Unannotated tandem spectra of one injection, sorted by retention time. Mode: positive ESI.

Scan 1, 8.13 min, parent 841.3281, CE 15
[
70.0659 / 42
84.0809 / 59
86.0967 / 67
110.0729 / 30
120.0816 / 74
129.1029 / 79
136.0768 / 39
199.0710 / 30
751.6528 / 39
755.0681 / 40
756.1731 / 33
769.0768 / 58
780.2556 / 34
781.2949 / 40
783.9720 / 54
784.5608 / 30
791.2366 / 77
793.7559 / 39
797.8740 / 52
798.6057 / 55
801.4539 / 100
805.3864 / 32
808.8495 / 30
811.8591 / 52
815.1180 / 33
816.1935 / 34
819.9938 / 65
829.6947 / 37
829.8051 / 30
830.2330 / 31
834.5672 / 42
834.8529 / 39
838.6838 / 60
838.8958 / 33
839.6317 / 54
839.6506 / 58
]

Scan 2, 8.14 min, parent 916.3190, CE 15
[
110.0722 / 29
120.0817 / 43
129.1025 / 34
656.7249 / 27
683.5489 / 31
754.4489 / 49
776.3300 / 38
782.6641 / 30
801.1572 / 39
803.5410 / 33
805.8995 / 27
806.4253 / 62
808.3407 / 34
818.5236 / 40
822.9479 / 41
834.1533 / 96
845.2686 / 67
858.4256 / 39
865.1734 / 28
868.8042 / 44
880.6567 / 31
890.7349 / 41
893.4088 / 36
896.5154 / 46
897.2585 / 36
898.3397 / 28
902.2317 / 76
902.8120 / 38
903.7751 / 37
908.4589 / 40
911.9999 / 39
913.5519 / 81
914.3029 / 29
914.3698 / 44
914.6167 / 100
916.3323 / 45
]

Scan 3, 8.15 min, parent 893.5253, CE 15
[
71.9874 / 60
84.0448 / 33
120.0820 / 67
129.1033 / 68
153.8284 / 43
159.0914 / 33
645.5464 / 53
667.1945 / 53
795.2175 / 50
805.6932 / 41
816.7805 / 52
819.9144 / 41
824.3123 / 34
825.0035 / 47
850.3387 / 44
855.7287 / 40
874.3342 / 38
878.0172 / 33
878.9595 / 33
879.6048 / 38
879.6769 / 54
880.9646 / 35
881.2977 / 38
881.5936 / 44
882.6210 / 39
883.4819 / 35
884.9567 / 35
886.0889 / 54
887.7226 / 43
889.0059 / 38
890.4207 / 46
891.3571 / 37
891.5558 / 35
891.7119 / 45
891.7770 / 47
891.7961 / 100
]

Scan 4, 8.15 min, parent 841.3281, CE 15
[
84.0812 / 55
86.0970 / 82
120.0818 / 71
129.1025 / 100
136.0753 / 43
291.2974 / 56
654.5012 / 38
717.4273 / 59
729.8497 / 36
737.1091 / 32
746.0330 / 31
746.4174 / 34
750.2273 / 30
752.0253 / 29
770.1639 / 32
782.3278 / 49
789.3001 / 32
792.1332 / 35
794.1644 / 30
796.1886 / 39
798.3153 / 33
801.5792 / 35
802.4208 / 41
808.3287 / 54
808.7660 / 41
808.8033 / 40
810.9039 / 36
811.0891 / 36
813.9763 / 49
816.4440 / 45
823.8655 / 53
824.4911 / 32
826.2332 / 48
830.8885 / 40
832.1509 / 69
838.5383 / 44
]

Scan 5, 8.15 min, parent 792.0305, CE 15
[
70.0655 / 45
84.0437 / 33
84.0825 / 61
86.0967 / 56
110.0712 / 35
120.0814 / 100
129.1031 / 97
136.0764 / 77
627.3577 / 35
640.0441 / 28
657.7137 / 44
667.9764 / 64
679.6935 / 36
683.3181 / 29
693.3843 / 37
703.9280 / 32
718.4336 / 29
723.5276 / 31
724.6133 / 51
727.4525 / 36
733.4229 / 55
733.7581 / 33
739.2100 / 42
742.5473 / 29
753.0024 / 48
755.6448 / 35
758.1765 / 42
760.1221 / 36
761.0076 / 30
765.5582 / 35
765.9259 / 32
776.0255 / 29
785.8351 / 48
787.4161 / 30
787.4952 / 64
788.8018 / 29
]

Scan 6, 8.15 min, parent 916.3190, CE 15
[
84.0810 / 34
86.0970 / 48
120.0817 / 34
707.3646 / 32
725.6636 / 46
726.0662 / 39
728.1852 / 35
772.2703 / 37
776.5422 / 36
779.6036 / 41
786.0374 / 31
786.8405 / 64
793.6964 / 47
818.4972 / 32
819.8082 / 31
827.0242 / 39
830.3118 / 45
848.8479 / 34
859.3497 / 51
868.9011 / 80
885.0427 / 35
887.9183 / 35
890.9359 / 40
891.4763 / 31
895.4446 / 46
896.2811 / 41
898.7491 / 41
901.0485 / 36
902.4208 / 48
904.0508 / 100
906.1780 / 37
907.1835 / 45
908.6980 / 35
911.6758 / 35
914.3956 / 57
914.7378 / 87
]

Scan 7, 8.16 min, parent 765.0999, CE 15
[
70.0661 / 50
84.0456 / 43
84.0816 / 100
86.0972 / 100
104.0526 / 36
110.0719 / 95
120.0804 / 82
129.1020 / 62
136.0763 / 97
155.0835 / 42
159.0936 / 54
167.0837 / 42
183.1506 / 40
217.1346 / 34
226.1155 / 37
456.2621 / 39
578.0403 / 34
604.1918 / 65
620.3384 / 40
628.1834 / 48
637.7125 / 67
662.8981 / 36
696.2831 / 53
698.8224 / 57
704.7697 / 39
709.5050 / 45
712.5569 / 90
719.3850 / 43
722.5251 / 34
728.3886 / 40
733.2514 / 41
751.5899 / 57
757.3918 / 60
758.3413 / 36
761.5215 / 47
763.1613 / 95
]

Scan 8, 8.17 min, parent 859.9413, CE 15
[
53.0439 / 70
54.8927 / 46
55.9672 / 47
66.9286 / 55
80.9521 / 48
95.9984 / 45
101.0701 / 97
104.8804 / 68
128.9890 / 45
129.1027 / 49
136.0770 / 60
215.0035 / 44
275.1723 / 51
741.3636 / 86
747.1042 / 47
752.0662 / 45
754.8321 / 78
776.7473 / 56
779.4699 / 60
794.8238 / 52
803.9214 / 70
813.0139 / 54
815.7731 / 65
819.7392 / 75
819.9188 / 100
819.9640 / 86
829.0150 / 86
834.3132 / 45
835.9866 / 66
844.9995 / 71
847.9232 / 58
851.3877 / 51
856.1905 / 70
856.2670 / 55
856.8340 / 53
859.9387 / 58
]

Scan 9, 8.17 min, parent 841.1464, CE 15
[
70.0661 / 36
77.9019 / 30
84.0813 / 57
86.0969 / 89
94.1175 / 61
120.0814 / 100
129.1036 / 66
136.0761 / 60
650.3459 / 46
665.3619 / 29
724.5128 / 61
729.5878 / 47
732.0073 / 33
756.4689 / 30
792.0287 / 67
792.9686 / 32
793.2902 / 47
801.4135 / 44
801.9191 / 55
807.1580 / 38
812.0020 / 50
812.1812 / 42
812.3276 / 43
813.3245 / 34
813.4433 / 31
821.3708 / 51
823.4941 / 36
824.4371 / 45
827.1442 / 47
830.0259 / 46
831.1960 / 41
834.1487 / 77
834.2497 / 33
834.9317 / 35
839.1340 / 38
839.5039 / 47
]

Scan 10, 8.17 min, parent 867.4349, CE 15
[
70.0655 / 42
86.0966 / 62
110.0712 / 31
120.0812 / 100
129.1032 / 67
136.0766 / 29
726.9388 / 62
735.4321 / 36
735.9638 / 32
773.2311 / 52
773.9044 / 35
777.9385 / 42
796.5428 / 45
797.5557 / 49
801.2140 / 77
805.7079 / 53
807.7805 / 38
811.4420 / 62
811.7879 / 39
811.9026 / 69
813.5291 / 41
814.2806 / 49
819.1928 / 52
822.0917 / 47
829.0186 / 100
833.5992 / 35
836.4522 / 33
842.9399 / 49
845.8865 / 38
846.8833 / 50
847.7449 / 35
849.1677 / 43
858.6641 / 42
860.1281 / 41
863.4896 / 36
865.5958 / 32
]

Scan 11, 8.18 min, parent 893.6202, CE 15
[
70.0654 / 36
84.0815 / 37
120.0816 / 51
129.1023 / 75
136.0779 / 64
710.7885 / 37
769.0588 / 52
800.1996 / 68
805.1002 / 48
805.3085 / 54
811.7552 / 40
817.5485 / 45
818.7998 / 100
821.1897 / 44
822.8781 / 36
826.6172 / 39
834.9927 / 48
852.0000 / 33
862.0032 / 58
862.4871 / 39
863.6094 / 39
868.5472 / 38
868.9403 / 36
871.0563 / 34
878.1987 / 41
881.4311 / 43
881.4537 / 75
882.3244 / 40
885.7573 / 34
886.7536 / 35
887.4202 / 37
889.8796 / 46
890.7730 / 36
891.3739 / 34
891.6538 / 62
893.6262 / 40
]

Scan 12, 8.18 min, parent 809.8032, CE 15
[
72.0817 / 42
84.0818 / 100
86.0967 / 59
110.0718 / 48
120.0812 / 67
129.1028 / 77
136.0773 / 50
519.2947 / 51
558.3895 / 44
609.5137 / 35
626.6609 / 36
668.4675 / 38
690.8502 / 48
697.0410 / 83
700.5263 / 42
715.4801 / 38
718.9445 / 72
720.8929 / 36
736.4540 / 51
754.8749 / 52
756.7927 / 44
757.9858 / 59
763.4131 / 45
763.9816 / 38
777.6363 / 58
777.9418 / 38
779.8240 / 69
780.8926 / 37
787.6793 / 44
798.0396 / 69
799.4166 / 43
800.4202 / 79
800.4663 / 50
801.7240 / 51
803.4179 / 40
805.7160 / 49
]

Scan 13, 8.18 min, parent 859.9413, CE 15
[
84.0807 / 49
86.0975 / 67
120.0808 / 58
129.1028 / 57
136.0775 / 74
693.3904 / 32
707.6384 / 43
710.7811 / 34
747.4119 / 59
754.5978 / 36
760.0737 / 29
765.0637 / 47
767.5701 / 48
768.8905 / 39
772.2188 / 36
778.8818 / 34
782.0098 / 47
788.8519 / 35
801.6724 / 36
805.4496 / 42
805.8875 / 46
807.9411 / 33
812.6813 / 32
817.8020 / 38
818.2906 / 37
836.2505 / 34
842.5402 / 30
843.6442 / 56
846.9296 / 32
847.1321 / 53
848.1267 / 33
849.4387 / 65
852.6638 / 43
853.6194 / 100
855.7046 / 36
857.0186 / 33
]

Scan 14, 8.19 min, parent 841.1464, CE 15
[
70.0654 / 29
84.0453 / 42
84.0820 / 81
86.0968 / 98
120.0814 / 94
129.1030 / 100
136.0759 / 46
187.9435 / 35
218.9165 / 34
613.1304 / 29
645.1398 / 46
654.1711 / 35
717.4259 / 36
743.4315 / 93
767.9349 / 31
786.6750 / 37
789.4391 / 30
791.2150 / 31
793.4324 / 29
799.1027 / 38
802.6359 / 32
803.9703 / 44
805.8655 / 30
806.2712 / 37
808.7314 / 39
815.8455 / 57
824.4913 / 31
828.7623 / 48
829.9207 / 42
832.5889 / 29
834.3636 / 30
834.6051 / 73
836.2435 / 41
837.4288 / 37
838.8644 / 33
839.2107 / 32
]

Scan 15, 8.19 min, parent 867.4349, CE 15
[
70.0650 / 42
84.0452 / 37
84.0813 / 67
86.0973 / 47
110.0721 / 44
120.0814 / 70
129.1032 / 48
136.0766 / 49
626.3243 / 34
701.0128 / 53
728.8874 / 35
730.2358 / 40
741.4194 / 63
755.1296 / 63
762.2724 / 38
769.1551 / 44
780.3569 / 47
786.4345 / 42
788.0110 / 38
793.9355 / 35
799.5481 / 36
801.4802 / 39
802.5834 / 39
807.5693 / 100
821.7220 / 43
823.5148 / 38
825.2098 / 39
825.9597 / 42
829.2908 / 40
847.9156 / 56
856.8914 / 42
859.5511 / 56
859.6964 / 57
860.7882 / 34
862.8488 / 52
864.8395 / 60
]

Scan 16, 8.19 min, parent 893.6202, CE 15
[
84.0816 / 44
86.0971 / 47
120.0808 / 79
129.1030 / 92
136.0770 / 38
665.3707 / 52
665.8557 / 46
717.4301 / 52
760.2758 / 38
769.7390 / 42
776.4394 / 59
788.7781 / 58
801.2387 / 68
806.0623 / 43
807.3996 / 70
815.2101 / 48
816.2612 / 45
824.4949 / 39
839.5042 / 100
843.3916 / 45
854.9102 / 50
860.4471 / 58
860.8292 / 47
866.9935 / 48
882.4297 / 41
885.9330 / 46
888.1460 / 39
890.0847 / 50
891.0993 / 94
891.7300 / 47
891.7797 / 54
892.0195 / 79
]

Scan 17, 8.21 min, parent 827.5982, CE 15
[
53.9660 / 50
56.0472 / 47
67.8935 / 42
80.1159 / 99
86.0977 / 73
90.8975 / 43
103.1074 / 55
110.0726 / 44
112.0982 / 43
115.0569 / 51
120.0827 / 50
129.1026 / 40
133.0962 / 40
136.0769 / 47
140.1585 / 71
178.1653 / 54
192.1664 / 36
196.8822 / 39
308.0214 / 42
336.7471 / 70
703.8680 / 53
737.7321 / 38
743.3454 / 39
748.5579 / 49
761.7130 / 37
762.3506 / 58
784.7995 / 50
786.3479 / 39
794.4114 / 40
795.9094 / 58
802.5736 / 36
808.2170 / 50
813.7584 / 46
815.3885 / 100
815.9742 / 61
825.9676 / 73
]

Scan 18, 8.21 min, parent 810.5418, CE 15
[
70.0652 / 52
84.0802 / 49
86.0965 / 73
120.0819 / 100
129.1034 / 88
136.0766 / 42
183.1512 / 34
518.2875 / 36
653.1441 / 77
682.2021 / 35
731.7185 / 40
733.2037 / 52
753.1575 / 36
756.7077 / 56
757.9492 / 45
759.6573 / 37
762.0253 / 36
762.4890 / 40
773.4888 / 43
776.7608 / 44
781.9700 / 43
782.7969 / 60
786.2019 / 48
786.5212 / 45
793.8182 / 36
796.3643 / 45
798.3928 / 37
802.3256 / 39
802.4844 / 36
803.0665 / 40
803.4179 / 71
803.7898 / 90
805.1960 / 42
806.3955 / 53
808.4135 / 66
808.9843 / 82
]

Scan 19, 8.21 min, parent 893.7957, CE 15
[
84.0812 / 43
120.0817 / 70
129.1026 / 81
131.0941 / 42
136.0761 / 39
136.9579 / 65
700.7086 / 58
748.4086 / 50
764.3210 / 61
770.2224 / 42
815.6399 / 44
824.5043 / 55
832.8555 / 79
847.3234 / 39
847.9903 / 43
859.5797 / 61
861.9688 / 42
863.7070 / 52
872.9863 / 77
873.0186 / 49
873.1828 / 86
877.2369 / 40
877.9269 / 54
881.8651 / 80
881.9237 / 37
883.0262 / 98
884.5866 / 46
886.6452 / 39
886.9589 / 50
887.6077 / 97
887.8422 / 48
889.2492 / 46
889.9099 / 44
891.6774 / 87
892.0455 / 100
892.2745 / 48
]

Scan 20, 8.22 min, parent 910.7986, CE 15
[
84.0814 / 54
129.1034 / 63
136.0766 / 62
171.1125 / 44
685.1763 / 45
708.2363 / 74
717.6125 / 65
756.3036 / 42
774.3885 / 42
801.1804 / 51
803.1360 / 51
805.6373 / 42
807.9714 / 59
808.1387 / 46
811.7651 / 100
814.4212 / 42
842.4091 / 51
844.8890 / 56
853.8577 / 90
856.7637 / 46
858.0012 / 43
860.3041 / 42
860.9332 / 59
861.4111 / 41
870.8767 / 51
875.2397 / 48
881.1987 / 83
893.5686 / 52
893.7681 / 66
897.3101 / 57
900.2576 / 53
900.6044 / 70
906.8591 / 67
908.4851 / 48
908.6592 / 90
909.1578 / 44
]

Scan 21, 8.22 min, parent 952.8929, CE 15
[
84.0818 / 58
86.0969 / 48
120.0813 / 55
129.1030 / 61
156.1620 / 74
206.0821 / 94
208.2424 / 39
230.1377 / 100
754.5455 / 36
823.3972 / 50
830.6769 / 44
844.1292 / 50
848.2526 / 40
871.9629 / 37
875.4859 / 50
876.3051 / 54
881.1290 / 49
887.7396 / 45
892.9779 / 45
899.5050 / 47
911.3142 / 69
913.2220 / 41
916.5214 / 46
917.4868 / 86
918.7240 / 43
919.7457 / 60
929.6019 / 38
935.0855 / 41
942.3170 / 98
943.9575 / 41
945.1625 / 38
948.8857 / 63
949.7575 / 88
950.9653 / 45
952.8919 / 38
]

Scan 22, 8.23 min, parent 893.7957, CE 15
[
84.0808 / 59
110.0713 / 51
120.0826 / 38
129.1023 / 87
136.0766 / 43
717.9380 / 54
775.1656 / 44
779.5330 / 88
794.7851 / 38
795.3071 / 44
796.8638 / 57
810.8301 / 56
821.9213 / 55
822.0353 / 50
824.6865 / 41
832.3916 / 41
836.2534 / 100
838.6431 / 62
841.7587 / 56
845.5873 / 67
856.3221 / 88
856.4252 / 69
863.8049 / 38
865.3070 / 38
865.4049 / 44
866.8151 / 48
866.8644 / 42
870.8749 / 57
877.1118 / 43
880.8400 / 39
884.4746 / 38
887.4656 / 54
888.7055 / 39
890.8579 / 46
892.1566 / 83
]

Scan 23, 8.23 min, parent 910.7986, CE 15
[
86.0977 / 35
120.0808 / 47
129.1037 / 27
136.0770 / 39
653.9393 / 26
743.0519 / 52
779.2161 / 51
785.4056 / 28
789.7053 / 27
793.0316 / 30
794.4071 / 31
796.6160 / 30
808.5439 / 33
815.9464 / 31
828.8877 / 55
832.6470 / 33
837.1651 / 27
838.6775 / 34
855.3229 / 32
862.4565 / 28
863.5299 / 27
873.7126 / 28
874.9955 / 29
878.2341 / 27
878.3312 / 38
880.1331 / 28
891.8057 / 37
892.5176 / 66
893.3978 / 53
897.7000 / 38
898.4598 / 31
900.5746 / 28
903.4451 / 33
908.8943 / 39
908.9472 / 26
908.9769 / 100
]

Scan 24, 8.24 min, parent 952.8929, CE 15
[
120.0816 / 69
129.1031 / 69
776.2687 / 38
806.5350 / 37
820.6760 / 50
833.6279 / 40
859.6206 / 55
870.2614 / 53
877.5541 / 67
884.3951 / 88
910.5188 / 65
911.4403 / 43
913.2420 / 42
913.4755 / 48
915.7731 / 53
927.1447 / 41
927.5817 / 40
934.3271 / 56
935.2260 / 46
936.1218 / 77
936.1577 / 44
940.6118 / 40
941.7427 / 54
941.8976 / 50
942.2362 / 46
942.6082 / 58
944.6292 / 53
947.2156 / 100
947.2820 / 53
948.5765 / 56
949.2324 / 39
949.4552 / 62
950.4300 / 81
950.8965 / 43
951.1666 / 53
]

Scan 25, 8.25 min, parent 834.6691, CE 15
[
52.9974 / 31
64.0770 / 50
70.0547 / 69
84.0816 / 31
84.8964 / 59
85.9098 / 33
120.0817 / 44
129.1034 / 38
136.0788 / 30
158.1395 / 34
167.1150 / 30
332.0965 / 46
563.9855 / 38
720.6716 / 32
730.0449 / 64
731.8691 / 44
734.1534 / 57
743.6327 / 61
748.9892 / 35
751.9944 / 39
757.3778 / 54
763.7128 / 50
767.1819 / 44
771.1255 / 37
778.6162 / 34
780.9772 / 100
786.0275 / 31
790.8414 / 43
812.6441 / 73
819.8801 / 40
820.6282 / 40
821.5530 / 33
830.0255 / 31
830.9326 / 31
832.0823 / 60
832.7738 / 47
]

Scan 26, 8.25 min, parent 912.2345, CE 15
[
86.0973 / 32
120.0821 / 54
129.1033 / 33
136.0771 / 37
790.3881 / 33
798.4882 / 37
810.6951 / 38
816.7035 / 68
839.4150 / 43
839.5018 / 59
848.3774 / 43
852.8253 / 56
861.0520 / 31
861.3990 / 32
863.8560 / 30
865.6046 / 39
868.4713 / 30
871.8918 / 37
873.5704 / 48
874.0103 / 100
883.4080 / 50
883.6718 / 29
884.0017 / 51
890.0214 / 38
890.0617 / 80
893.5452 / 30
894.7592 / 41
897.4130 / 74
900.5031 / 77
901.1998 / 49
902.4797 / 31
903.5417 / 32
907.3970 / 57
908.5943 / 47
909.1447 / 31
909.3358 / 62
]

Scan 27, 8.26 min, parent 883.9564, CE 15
[
84.0449 / 41
86.0969 / 33
120.0813 / 52
129.1028 / 36
136.0764 / 52
152.1883 / 42
723.6198 / 35
743.2867 / 38
764.2589 / 100
770.9979 / 48
773.9621 / 40
802.1773 / 79
803.4122 / 67
803.6099 / 32
803.7091 / 33
810.1619 / 40
812.0179 / 71
818.0738 / 38
819.2687 / 45
820.7639 / 66
822.4678 / 45
830.4289 / 33
832.1804 / 66
838.4067 / 41
847.0099 / 53
855.9866 / 61
856.5755 / 55
862.9771 / 34
864.7429 / 41
864.8610 / 50
866.9441 / 31
867.8027 / 31
877.7599 / 46
878.7397 / 38
881.1241 / 32
881.8226 / 49
]

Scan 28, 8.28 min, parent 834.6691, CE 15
[
70.0651 / 44
84.0808 / 45
86.0967 / 66
120.0824 / 84
129.1033 / 50
136.0772 / 47
617.6504 / 36
669.8843 / 59
696.2549 / 100
703.8652 / 80
726.4550 / 41
727.6880 / 49
753.8535 / 43
754.7299 / 38
755.9584 / 37
758.5295 / 46
762.6661 / 66
763.1050 / 40
763.5331 / 45
764.9417 / 32
770.9340 / 58
774.8767 / 32
775.7525 / 51
781.5109 / 48
785.9028 / 37
791.9831 / 42
797.0129 / 36
806.5369 / 43
809.6632 / 73
812.0833 / 47
816.7408 / 37
819.5557 / 51
822.3790 / 37
825.4207 / 55
831.7078 / 33
832.8163 / 37
]

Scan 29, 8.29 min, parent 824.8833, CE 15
[
70.0650 / 39
84.0807 / 59
86.0974 / 74
120.0813 / 100
129.1022 / 84
136.0764 / 41
686.0953 / 56
695.3621 / 46
713.5704 / 34
725.2831 / 73
736.6939 / 47
751.4383 / 55
759.9628 / 77
761.0536 / 32
762.4747 / 40
774.4131 / 67
774.9968 / 51
776.6672 / 40
783.8691 / 39
785.5140 / 33
786.9696 / 54
787.4257 / 60
790.5179 / 35
794.7062 / 59
796.1293 / 39
796.3801 / 39
798.7874 / 50
802.7286 / 32
805.3104 / 45
806.6674 / 51
807.3467 / 43
811.5663 / 64
816.0966 / 76
817.2558 / 39
822.6999 / 32
823.2825 / 49
]

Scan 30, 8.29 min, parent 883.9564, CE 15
[
86.0975 / 57
120.0808 / 67
129.1035 / 48
136.0764 / 39
737.4117 / 55
749.2951 / 70
751.1196 / 36
758.5235 / 52
773.9508 / 53
784.5851 / 85
806.5197 / 37
807.9774 / 36
815.6478 / 53
817.0419 / 37
823.2697 / 45
826.1387 / 45
832.4264 / 65
833.3727 / 40
837.1468 / 76
857.3993 / 46
858.3171 / 37
859.6650 / 86
861.6390 / 90
865.4243 / 38
866.1060 / 47
866.4998 / 62
867.1946 / 100
867.9540 / 52
870.1757 / 39
871.3121 / 41
873.4928 / 43
873.9653 / 54
877.8196 / 43
880.5309 / 79
880.9810 / 40
882.1884 / 73
]

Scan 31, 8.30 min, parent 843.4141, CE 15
[
70.0654 / 51
86.0968 / 60
120.0819 / 76
129.1031 / 61
136.0767 / 58
653.3618 / 43
689.8742 / 32
695.3581 / 37
698.0319 / 34
722.4430 / 100
746.8203 / 67
784.6710 / 52
791.5410 / 38
793.1239 / 62
795.2910 / 33
796.0434 / 42
807.1718 / 39
809.4321 / 56
816.2366 / 34
816.4991 / 33
818.1047 / 43
818.5655 / 34
819.9969 / 36
820.0857 / 35
821.9867 / 34
822.3686 / 43
827.0903 / 52
828.1447 / 53
831.7318 / 38
831.8128 / 38
833.7317 / 40
835.1974 / 36
837.6053 / 42
838.8771 / 58
840.5510 / 34
841.4395 / 38
]

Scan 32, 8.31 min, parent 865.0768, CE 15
[
62.9654 / 79
65.9286 / 57
68.9896 / 48
69.9720 / 51
71.9302 / 89
82.0788 / 55
82.0936 / 49
85.0387 / 71
93.1291 / 47
97.0170 / 76
111.0443 / 57
112.9716 / 50
120.0821 / 66
123.0400 / 60
126.1620 / 51
136.0757 / 57
138.1662 / 68
204.9535 / 62
253.1083 / 90
330.1488 / 56
733.7530 / 49
756.3820 / 58
760.7957 / 64
762.7742 / 49
781.9489 / 65
787.0113 / 91
792.6201 / 65
804.5614 / 69
813.2795 / 100
813.7781 / 47
816.9863 / 47
839.3647 / 59
840.1822 / 65
843.5500 / 51
854.0674 / 48
863.3939 / 83
]

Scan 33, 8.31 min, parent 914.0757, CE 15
[
70.0656 / 40
86.0963 / 49
120.0815 / 60
123.1047 / 48
129.1028 / 35
159.0926 / 37
212.1517 / 38
723.9637 / 64
755.6543 / 46
779.6371 / 36
779.7448 / 34
789.5824 / 71
795.4153 / 72
802.5008 / 39
805.8284 / 49
818.5330 / 37
822.1736 / 51
825.3571 / 55
828.3868 / 56
843.0414 / 100
844.2880 / 36
852.3446 / 36
853.3087 / 44
872.4242 / 35
873.2283 / 70
887.9636 / 42
888.2642 / 38
889.7928 / 34
891.5606 / 93
896.5873 / 78
896.9350 / 36
897.6313 / 41
898.0086 / 62
906.7475 / 68
909.0834 / 35
909.9367 / 43
]

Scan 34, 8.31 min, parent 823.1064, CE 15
[
70.0656 / 38
84.0441 / 42
84.0824 / 78
86.0975 / 65
120.0804 / 71
129.1022 / 49
136.0770 / 46
242.0634 / 100
267.0332 / 64
641.0708 / 39
670.7757 / 33
715.9589 / 32
736.0999 / 55
738.4565 / 49
747.3243 / 43
750.0118 / 33
756.3267 / 33
763.7904 / 31
765.0026 / 39
770.5919 / 30
772.7526 / 41
778.4746 / 40
781.0063 / 46
786.6066 / 39
792.7047 / 41
792.9702 / 31
795.1959 / 47
801.6722 / 40
802.0463 / 31
809.7963 / 37
811.4568 / 71
812.1016 / 45
812.3979 / 45
814.6156 / 44
815.5538 / 57
821.0682 / 30
]

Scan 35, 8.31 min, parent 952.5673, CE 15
[
70.0658 / 41
86.0971 / 52
110.0722 / 39
129.1036 / 56
136.0768 / 44
198.9017 / 85
280.8274 / 69
666.1703 / 38
717.9376 / 39
793.2841 / 48
801.8762 / 64
804.0636 / 56
810.9308 / 39
824.4904 / 39
849.7964 / 63
850.9031 / 55
861.5556 / 39
866.2415 / 40
900.2041 / 57
901.5488 / 40
902.2098 / 75
923.2289 / 48
924.2988 / 46
924.3493 / 39
930.4894 / 44
938.8736 / 49
940.0675 / 92
940.7974 / 59
942.6385 / 81
944.5063 / 44
945.4180 / 42
947.4064 / 49
948.2493 / 70
948.3249 / 41
949.6433 / 100
950.6233 / 45
]

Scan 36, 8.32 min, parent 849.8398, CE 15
[
70.0653 / 62
84.0816 / 54
110.0705 / 64
120.0805 / 77
129.1029 / 100
136.0769 / 89
660.0709 / 63
668.1454 / 46
672.8547 / 47
697.2878 / 54
731.7076 / 58
732.9995 / 50
750.1857 / 46
760.2612 / 56
764.6691 / 58
769.0030 / 70
777.3248 / 51
785.2968 / 48
791.7888 / 74
794.6735 / 50
797.3071 / 83
805.8043 / 74
810.8383 / 81
813.7319 / 49
819.5969 / 81
830.4918 / 46
835.8098 / 64
836.8698 / 57
839.2590 / 51
841.6322 / 96
844.0402 / 48
845.2866 / 81
845.3486 / 71
845.9995 / 50
846.0660 / 50
847.6088 / 46
]

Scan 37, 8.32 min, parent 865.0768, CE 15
[
72.0809 / 33
84.0821 / 37
86.0973 / 77
120.0814 / 35
129.1025 / 49
136.0765 / 32
576.3652 / 60
641.4879 / 48
672.2421 / 32
721.8673 / 51
727.6022 / 37
752.4028 / 72
764.9901 / 34
767.0378 / 34
777.6154 / 60
786.1499 / 32
798.5920 / 41
806.3361 / 44
808.9339 / 96
810.7015 / 96
816.8648 / 33
817.8801 / 45
822.3110 / 33
830.7700 / 41
832.1018 / 85
835.1211 / 79
840.6374 / 33
841.3690 / 42
843.9507 / 100
844.0946 / 43
851.1830 / 31
853.6276 / 38
857.0538 / 35
861.0569 / 33
862.8755 / 33
863.2971 / 33
]

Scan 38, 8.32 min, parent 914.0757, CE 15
[
70.0657 / 35
84.0812 / 63
120.0811 / 45
129.1029 / 73
652.1010 / 65
724.1122 / 39
728.9054 / 36
737.3655 / 78
748.0244 / 38
750.7302 / 34
755.0414 / 32
759.0954 / 48
787.1993 / 32
805.6946 / 45
821.1895 / 50
844.2244 / 33
848.1627 / 33
848.4247 / 40
856.1703 / 44
859.4451 / 47
860.2563 / 39
862.6231 / 38
864.8596 / 43
886.6484 / 35
893.1750 / 34
895.4022 / 33
896.6047 / 66
896.8304 / 45
899.4963 / 35
900.0786 / 33
903.6418 / 46
905.0369 / 34
908.5630 / 33
909.3485 / 33
909.6985 / 100
911.6969 / 49
]

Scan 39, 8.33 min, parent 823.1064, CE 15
[
70.0652 / 32
84.0805 / 44
86.0972 / 62
110.0722 / 45
120.0804 / 100
129.1030 / 80
136.0775 / 36
159.0905 / 29
684.6544 / 31
692.0985 / 30
694.9631 / 31
719.4046 / 30
720.0417 / 28
729.4417 / 52
732.6890 / 36
733.1952 / 32
739.8160 / 29
743.2784 / 48
748.8451 / 34
750.1921 / 34
753.0433 / 29
754.7479 / 29
755.3964 / 42
760.1041 / 31
772.2379 / 32
773.5312 / 37
773.9905 / 35
785.9265 / 35
789.4783 / 46
792.8063 / 36
804.1141 / 53
812.3450 / 43
812.3701 / 41
814.1525 / 38
817.7572 / 31
820.2401 / 34
]

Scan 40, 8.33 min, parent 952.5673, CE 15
[
86.0965 / 37
120.0815 / 41
129.1025 / 55
748.5429 / 37
750.8143 / 36
777.4078 / 52
786.9943 / 40
801.7432 / 63
815.2776 / 40
831.2933 / 48
835.4308 / 33
850.8785 / 30
862.5258 / 36
862.8279 / 33
880.3797 / 49
907.5877 / 56
908.0320 / 48
909.7026 / 36
918.9347 / 41
921.1320 / 31
921.3480 / 70
922.6779 / 34
932.1705 / 38
935.8964 / 100
936.9109 / 50
937.2200 / 39
939.2949 / 43
940.6132 / 63
941.0588 / 32
941.4207 / 30
943.4921 / 30
943.5696 / 31
944.9385 / 31
945.6499 / 36
948.7624 / 39
950.3471 / 31
]

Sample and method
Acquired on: Waters SYNAPT G2-S
